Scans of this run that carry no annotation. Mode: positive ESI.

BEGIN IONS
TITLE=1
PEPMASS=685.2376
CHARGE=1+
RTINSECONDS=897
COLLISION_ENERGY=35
343.2304 999
468.2208 121
504.3091 184
505.2722 209
506.0352 167
523.1145 121
608.1475 275
642.4888 547
648.7247 229
667.3440 410
END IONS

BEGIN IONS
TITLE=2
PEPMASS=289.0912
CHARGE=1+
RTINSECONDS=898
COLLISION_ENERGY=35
126.8938 107
144.9791 160
162.8195 94
181.0503 96
199.0347 143
207.9415 142
243.1101 132
253.0820 381
270.9808 999
280.0905 379
END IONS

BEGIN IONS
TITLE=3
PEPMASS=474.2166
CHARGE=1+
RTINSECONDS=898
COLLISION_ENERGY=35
162.8783 318
294.1174 153
311.9926 244
312.9504 191
325.0428 999
326.0725 722
342.8344 513
344.0104 414
369.9959 140
457.3135 403
END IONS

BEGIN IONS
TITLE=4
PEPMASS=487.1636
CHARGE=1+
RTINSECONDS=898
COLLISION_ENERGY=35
210.9564 66
289.0667 188
324.9458 999
362.6539 146
390.7385 50
397.0887 63
427.4682 57
451.0789 389
466.8031 141
468.7542 78
END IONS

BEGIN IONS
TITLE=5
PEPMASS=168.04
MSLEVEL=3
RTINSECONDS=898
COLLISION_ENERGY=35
84.0667 38
108.0829 38
109.0147 53
109.9858 639
122.0559 55
125.9519 999
126.9652 42
137.9498 189
145.7254 28
150.0493 666
END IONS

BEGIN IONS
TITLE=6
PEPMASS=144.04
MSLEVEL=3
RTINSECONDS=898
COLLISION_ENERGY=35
126.0441 999
END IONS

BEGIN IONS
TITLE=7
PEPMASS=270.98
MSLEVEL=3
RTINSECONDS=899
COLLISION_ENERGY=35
110.9129 282
168.9519 474
178.9238 349
184.9401 348
192.9783 756
199.5076 400
204.6263 280
210.9697 959
225.1978 645
253.0406 999
END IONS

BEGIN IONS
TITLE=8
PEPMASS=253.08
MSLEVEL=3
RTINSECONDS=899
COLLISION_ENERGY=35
132.9389 306
140.9601 493
171.0757 295
177.2600 349
179.2026 623
216.9319 653
224.9490 539
234.5744 767
235.2867 362
243.7254 999
END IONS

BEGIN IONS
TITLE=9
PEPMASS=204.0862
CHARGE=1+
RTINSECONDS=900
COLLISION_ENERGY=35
95.9300 119
113.9722 589
125.9223 468
126.8699 118
137.9530 260
143.9139 752
145.0033 168
156.0286 248
167.9642 999
186.0914 522
END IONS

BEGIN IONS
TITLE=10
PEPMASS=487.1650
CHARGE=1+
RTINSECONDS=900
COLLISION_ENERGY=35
229.0211 77
289.0298 189
320.8755 52
324.8985 999
368.8309 71
397.2271 241
426.8136 35
450.3644 47
451.2444 187
469.1762 58
END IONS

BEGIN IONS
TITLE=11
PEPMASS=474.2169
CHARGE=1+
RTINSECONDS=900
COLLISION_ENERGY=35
162.8514 185
294.9354 112
311.9925 190
313.0576 151
324.8557 530
325.8524 999
342.7924 220
344.0345 137
394.9756 119
457.1493 167
END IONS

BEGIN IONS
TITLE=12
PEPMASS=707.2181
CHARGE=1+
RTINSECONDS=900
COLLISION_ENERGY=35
365.2086 999
535.3187 88
661.4029 42
697.8898 21
END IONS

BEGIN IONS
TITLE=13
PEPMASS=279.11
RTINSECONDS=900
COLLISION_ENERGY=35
164.9652 147
204.9946 57
213.0548 43
218.8889 196
224.9383 158
231.0545 165
232.9545 46
242.9037 381
250.9008 48
260.9971 999
END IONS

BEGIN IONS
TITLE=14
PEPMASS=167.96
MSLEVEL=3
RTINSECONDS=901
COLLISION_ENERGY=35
93.9086 32
95.9014 53
107.7749 55
109.9570 999
111.8544 32
122.0391 60
125.9341 912
127.0263 132
137.9121 373
149.9744 553
END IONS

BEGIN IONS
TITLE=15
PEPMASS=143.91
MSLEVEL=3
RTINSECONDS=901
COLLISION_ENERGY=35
113.8724 27
126.0190 999
END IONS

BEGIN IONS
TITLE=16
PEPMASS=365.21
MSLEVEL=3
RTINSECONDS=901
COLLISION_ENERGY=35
203.1093 602
305.2981 137
347.3791 999
END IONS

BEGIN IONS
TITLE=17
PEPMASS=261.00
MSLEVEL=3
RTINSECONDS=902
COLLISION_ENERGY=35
159.3816 158
189.0901 95
197.1071 130
205.0233 343
214.8819 354
216.1991 198
217.1565 193
218.9825 501
233.1633 364
243.1012 999
END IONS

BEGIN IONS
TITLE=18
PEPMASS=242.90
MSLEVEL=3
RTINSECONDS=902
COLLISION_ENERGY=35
138.9507 113
170.2139 58
207.1770 294
225.0742 999
END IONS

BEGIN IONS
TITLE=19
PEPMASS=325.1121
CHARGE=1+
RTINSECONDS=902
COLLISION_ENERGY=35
126.9700 79
144.8904 128
162.9666 192
229.0430 71
252.9077 80
258.8831 160
268.1603 86
270.9384 232
288.8846 999
306.9870 350
END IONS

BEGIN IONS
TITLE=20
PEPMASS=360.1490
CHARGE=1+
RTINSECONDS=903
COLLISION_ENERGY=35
162.9371 36
179.9622 38
197.9832 22
258.9206 32
277.0721 27
288.7915 118
306.8655 62
324.8151 999
341.3734 29
343.0536 488
END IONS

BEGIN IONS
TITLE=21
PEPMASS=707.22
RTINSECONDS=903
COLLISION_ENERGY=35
365.1649 999
403.0926 62
535.7962 120
END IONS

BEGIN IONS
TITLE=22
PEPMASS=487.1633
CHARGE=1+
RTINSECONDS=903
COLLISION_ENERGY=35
259.1748 40
288.7160 201
307.1167 217
325.0127 999
366.8467 125
396.8418 112
402.8109 38
427.0959 78
450.9860 211
468.9197 48
END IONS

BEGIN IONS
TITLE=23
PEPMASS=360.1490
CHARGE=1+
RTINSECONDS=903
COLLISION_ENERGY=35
199.1051 76
277.9088 51
280.0308 70
290.3101 74
305.2405 61
315.0648 36
324.6790 111
326.0758 999
343.1123 395
343.9102 644
END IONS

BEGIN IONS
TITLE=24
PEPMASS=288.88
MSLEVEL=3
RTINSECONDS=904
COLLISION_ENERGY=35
127.0016 314
154.9005 157
181.3271 130
186.8763 151
198.8650 183
229.0194 197
243.2489 86
252.9731 364
261.1272 116
271.0199 999
END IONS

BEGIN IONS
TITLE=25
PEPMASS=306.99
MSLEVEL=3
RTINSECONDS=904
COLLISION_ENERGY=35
198.2818 259
199.1229 292
229.0808 585
240.9595 372
243.0896 564
252.9662 336
261.1155 331
271.0816 991
278.9389 369
288.9787 999
END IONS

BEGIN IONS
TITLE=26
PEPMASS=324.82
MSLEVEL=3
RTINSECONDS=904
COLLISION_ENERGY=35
247.2271 783
271.2328 347
280.0266 415
288.8831 999
END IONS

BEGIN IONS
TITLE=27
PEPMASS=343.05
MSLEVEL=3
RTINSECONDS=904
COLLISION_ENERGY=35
288.9382 103
324.1237 673
324.9477 999
END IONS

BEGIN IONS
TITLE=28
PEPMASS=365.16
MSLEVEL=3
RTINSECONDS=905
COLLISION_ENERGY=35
203.1450 46
245.4586 76
305.4038 266
347.1084 999
END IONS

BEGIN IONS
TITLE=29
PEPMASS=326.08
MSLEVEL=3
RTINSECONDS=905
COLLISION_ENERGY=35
144.8818 999
163.1291 615
END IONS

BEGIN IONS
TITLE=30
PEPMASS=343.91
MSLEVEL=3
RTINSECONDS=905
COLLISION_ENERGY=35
288.3356 999
END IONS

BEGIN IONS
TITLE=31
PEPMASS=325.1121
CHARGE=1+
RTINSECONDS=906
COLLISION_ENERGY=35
126.9991 78
144.8687 129
162.8943 238
229.0777 73
240.9263 78
258.8374 206
268.1801 70
271.0757 252
288.9304 999
306.9592 322
END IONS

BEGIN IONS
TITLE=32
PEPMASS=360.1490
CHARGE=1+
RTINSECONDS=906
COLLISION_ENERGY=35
162.8083 28
180.0146 63
258.7595 39
276.7952 31
288.8349 108
307.0432 94
324.3601 241
324.9704 999
342.2055 219
342.9716 661
END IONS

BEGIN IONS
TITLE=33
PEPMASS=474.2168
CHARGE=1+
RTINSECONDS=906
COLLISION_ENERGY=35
162.9168 318
288.7424 144
293.9596 130
306.7843 30
311.8239 235
323.6544 42
324.9915 999
342.8363 521
362.2513 30
456.0557 186
END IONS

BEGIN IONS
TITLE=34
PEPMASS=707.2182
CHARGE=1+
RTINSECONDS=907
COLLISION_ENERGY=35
365.2332 999
527.3610 42
534.9348 31
586.9269 21
616.8217 24
END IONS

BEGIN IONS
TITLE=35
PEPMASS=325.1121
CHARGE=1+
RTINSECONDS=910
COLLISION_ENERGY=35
126.8427 65
144.8764 102
162.8462 170
229.0859 69
241.0150 70
253.0103 53
258.7181 190
270.9123 216
288.8654 999
307.0543 288
END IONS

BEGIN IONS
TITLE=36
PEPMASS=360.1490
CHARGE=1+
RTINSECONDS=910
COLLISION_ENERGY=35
179.9277 35
198.1305 33
276.9212 28
288.9986 97
306.9340 83
324.8224 999
342.3365 100
343.0034 661
END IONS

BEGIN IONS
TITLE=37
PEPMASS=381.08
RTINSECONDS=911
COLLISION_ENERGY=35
201.0098 483
219.0684 846
248.9373 149
289.9469 999
290.7640 528
340.1834 283
358.1473 112
362.2185 156
363.1776 411
366.7598 202
END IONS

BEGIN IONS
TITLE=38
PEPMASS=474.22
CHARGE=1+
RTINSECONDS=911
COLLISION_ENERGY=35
144.9061 97
162.9248 350
181.0552 56
289.0092 120
294.1202 111
311.8392 298
324.8682 999
342.8951 612
362.3734 100
456.1322 227
END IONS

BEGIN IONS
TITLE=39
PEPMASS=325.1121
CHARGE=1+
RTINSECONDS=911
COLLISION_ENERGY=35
145.9544 76
164.0834 87
230.2803 53
259.7663 104
268.3108 311
269.2310 999
272.1301 117
290.0379 574
295.8604 70
308.1533 358
END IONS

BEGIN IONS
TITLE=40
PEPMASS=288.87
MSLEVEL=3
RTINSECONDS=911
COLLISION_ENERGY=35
144.9081 67
182.9140 86
199.1817 74
200.9823 182
211.0202 77
229.1408 109
243.0050 133
253.0901 446
261.2277 63
271.0107 999
END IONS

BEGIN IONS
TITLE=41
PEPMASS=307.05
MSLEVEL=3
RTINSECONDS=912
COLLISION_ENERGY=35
162.9137 159
199.0028 296
229.0464 323
240.9909 999
243.1163 111
246.9396 170
259.0497 185
261.0934 113
271.0318 575
289.0621 964
END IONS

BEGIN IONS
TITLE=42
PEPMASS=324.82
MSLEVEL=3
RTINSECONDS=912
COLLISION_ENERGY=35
144.8754 67
162.9394 999
253.2155 72
271.0461 324
289.1230 300
END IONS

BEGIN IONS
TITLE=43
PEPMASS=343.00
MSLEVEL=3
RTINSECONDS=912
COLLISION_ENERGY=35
105.1323 193
216.2845 177
324.7260 999
END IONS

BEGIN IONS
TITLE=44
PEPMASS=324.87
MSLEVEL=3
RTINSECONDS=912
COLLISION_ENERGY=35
145.0077 999
END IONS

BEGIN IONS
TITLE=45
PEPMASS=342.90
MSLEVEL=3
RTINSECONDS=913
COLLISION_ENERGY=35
109.6027 999
END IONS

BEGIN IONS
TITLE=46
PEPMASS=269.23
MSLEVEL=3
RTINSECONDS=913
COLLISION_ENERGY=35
185.1645 60
212.4440 389
213.2157 999
214.1000 65
218.7159 48
END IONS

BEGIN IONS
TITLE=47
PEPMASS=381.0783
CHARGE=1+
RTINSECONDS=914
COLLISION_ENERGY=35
201.0594 701
219.0197 921
249.3148 484
289.1665 175
290.2490 756
291.1480 846
320.9326 244
335.1562 238
362.3491 406
363.1141 999
END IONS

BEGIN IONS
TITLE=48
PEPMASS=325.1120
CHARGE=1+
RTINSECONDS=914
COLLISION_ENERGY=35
144.8699 49
163.8267 121
230.0219 114
241.9235 51
253.8468 41
259.8567 145
269.2201 194
271.9670 179
289.8470 999
308.0023 323
END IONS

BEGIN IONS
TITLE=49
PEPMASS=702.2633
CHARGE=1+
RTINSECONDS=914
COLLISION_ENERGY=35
184.1953 163
269.2804 124
352.3349 544
539.8913 639
573.7664 722
585.3782 999
END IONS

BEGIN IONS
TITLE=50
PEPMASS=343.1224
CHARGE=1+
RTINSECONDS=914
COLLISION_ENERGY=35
252.8801 103
258.9395 50
265.0315 37
283.1251 53
289.0474 37
297.1073 70
301.1665 33
307.0177 100
324.9618 999
326.0831 64
END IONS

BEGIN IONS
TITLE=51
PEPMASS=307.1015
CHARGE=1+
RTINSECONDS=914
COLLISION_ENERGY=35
144.8701 75
181.1187 111
229.0797 117
241.0217 125
246.9139 147
259.0692 72
260.9332 122
271.0500 342
278.9178 122
288.9574 999
END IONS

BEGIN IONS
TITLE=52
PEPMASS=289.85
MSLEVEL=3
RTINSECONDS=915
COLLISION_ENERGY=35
128.1260 546
140.9905 938
204.0820 312
254.1266 200
271.6869 999
272.4474 778
END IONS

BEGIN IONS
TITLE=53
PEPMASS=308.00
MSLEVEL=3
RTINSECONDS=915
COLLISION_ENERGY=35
116.9036 135
146.0472 250
164.2437 307
167.5231 100
195.1725 222
230.0535 986
235.4284 276
238.0994 999
250.9388 445
260.0125 157
END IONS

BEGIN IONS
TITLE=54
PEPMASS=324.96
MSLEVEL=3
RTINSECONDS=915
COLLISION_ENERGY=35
125.1513 146
203.2971 390
245.1854 219
246.9854 209
259.0677 192
265.2233 155
279.2548 424
289.2690 706
297.5269 306
307.0628 999
END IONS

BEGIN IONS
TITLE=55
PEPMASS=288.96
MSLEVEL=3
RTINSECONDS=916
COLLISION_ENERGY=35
127.0701 136
144.9750 250
201.1368 97
210.8474 103
241.4323 154
243.0981 127
245.2449 185
253.1105 369
259.0428 185
271.1763 999
END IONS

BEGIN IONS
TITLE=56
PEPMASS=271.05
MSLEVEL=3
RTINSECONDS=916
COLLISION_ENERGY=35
146.8232 169
186.9547 106
193.2181 128
211.1507 235
216.9988 118
224.9393 176
235.3159 105
240.9949 400
243.1261 442
253.0132 999
END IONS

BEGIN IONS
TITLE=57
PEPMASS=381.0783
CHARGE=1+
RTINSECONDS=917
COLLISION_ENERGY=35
200.9129 550
219.1519 165
248.9896 240
250.9871 231
290.7192 999
292.0191 146
299.7265 135
345.2197 139
362.1966 280
363.0932 980
END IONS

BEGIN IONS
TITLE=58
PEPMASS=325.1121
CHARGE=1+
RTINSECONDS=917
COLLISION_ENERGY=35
162.8580 89
230.2074 113
236.1160 130
259.2041 187
268.2297 159
269.2388 821
270.1528 130
271.9782 230
289.9265 999
307.9324 373
END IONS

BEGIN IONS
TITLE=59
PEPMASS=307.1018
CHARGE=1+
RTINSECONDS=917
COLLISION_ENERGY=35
145.0296 92
162.9036 97
199.0399 110
229.0794 164
240.9666 108
242.9652 128
260.9959 154
271.1040 275
279.1010 82
289.1416 999
END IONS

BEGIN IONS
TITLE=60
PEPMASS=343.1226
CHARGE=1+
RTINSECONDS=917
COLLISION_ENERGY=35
233.1492 40
253.1147 76
271.0437 35
273.3210 31
290.0158 37
306.0516 31
307.1195 102
324.2593 207
325.0596 999
326.0511 115
END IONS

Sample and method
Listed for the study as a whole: food metagenome, blank sample
MS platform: LTQ-FT (Thermo Fisher Scientific)
Sample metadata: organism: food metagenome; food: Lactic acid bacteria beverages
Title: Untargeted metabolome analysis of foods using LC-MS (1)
